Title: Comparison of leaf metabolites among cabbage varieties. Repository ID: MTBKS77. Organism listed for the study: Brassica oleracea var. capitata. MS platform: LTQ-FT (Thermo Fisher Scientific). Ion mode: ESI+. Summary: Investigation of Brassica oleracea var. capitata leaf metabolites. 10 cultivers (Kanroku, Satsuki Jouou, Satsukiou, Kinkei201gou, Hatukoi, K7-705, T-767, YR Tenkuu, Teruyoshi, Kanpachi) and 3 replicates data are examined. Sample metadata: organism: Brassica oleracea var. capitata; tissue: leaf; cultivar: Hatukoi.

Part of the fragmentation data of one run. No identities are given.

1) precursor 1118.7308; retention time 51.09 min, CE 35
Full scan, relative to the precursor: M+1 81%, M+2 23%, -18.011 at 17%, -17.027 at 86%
654.2722; 129
828.6014; 127
865.8484; 190
909.8757; 175
948.6992; 303
962.5573; 315
1008.7915; 190
1075.7485; 196
1089.5168; 120
1091.5658; 999

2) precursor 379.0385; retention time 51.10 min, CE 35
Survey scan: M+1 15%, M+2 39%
309.9980; 307
310.9976; 999

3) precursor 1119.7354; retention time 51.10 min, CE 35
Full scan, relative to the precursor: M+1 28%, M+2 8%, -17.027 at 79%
877.4236; 142
879.5155; 137
948.5934; 221
1008.4763; 361
1009.5885; 259
1075.3440; 188
1075.9507; 454
1089.4709; 146
1091.5516; 999
1092.5856; 217

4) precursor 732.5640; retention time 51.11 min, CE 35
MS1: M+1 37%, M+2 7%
520.4993; 37
552.2711; 68
570.4168; 999
575.4413; 98
593.2649; 56
612.1425; 54
620.4484; 152
622.3913; 43
714.8279; 51

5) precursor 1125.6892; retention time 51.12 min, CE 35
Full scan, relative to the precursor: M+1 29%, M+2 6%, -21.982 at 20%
864.5629; 31
995.6182; 66
996.5886; 48
1038.6682; 38
1065.8729; 99
1066.6477; 999
1067.6350; 744
1096.6849; 34
1106.6729; 242
1107.7321; 196

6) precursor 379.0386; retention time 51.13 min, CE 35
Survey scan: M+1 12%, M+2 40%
309.9827; 329
311.0466; 999

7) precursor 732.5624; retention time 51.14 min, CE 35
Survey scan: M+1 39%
552.2896; 65
570.3585; 999
575.4586; 73
620.3771; 109
622.2845; 32

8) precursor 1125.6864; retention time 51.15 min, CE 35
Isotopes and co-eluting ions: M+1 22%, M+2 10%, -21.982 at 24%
995.6445; 61
996.6494; 54
1039.6304; 40
1066.5750; 945
1067.6246; 999
1096.5854; 33
1097.6160; 33
1106.6035; 230
1107.6378; 276

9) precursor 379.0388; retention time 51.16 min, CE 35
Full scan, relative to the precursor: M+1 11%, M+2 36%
310.1375; 451
311.0328; 999

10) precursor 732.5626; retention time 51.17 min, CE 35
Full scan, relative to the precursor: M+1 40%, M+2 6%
552.4510; 84
570.3702; 999
575.3359; 76
612.2740; 44
620.4330; 104

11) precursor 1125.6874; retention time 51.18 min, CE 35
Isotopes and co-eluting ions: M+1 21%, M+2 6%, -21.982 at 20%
995.6952; 75
996.6235; 60
1039.6101; 39
1066.5568; 948
1067.5974; 999
1097.6819; 39
1106.6199; 201
1107.6312; 272

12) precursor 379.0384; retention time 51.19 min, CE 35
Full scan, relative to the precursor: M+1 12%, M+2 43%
310.1477; 449
311.0217; 999
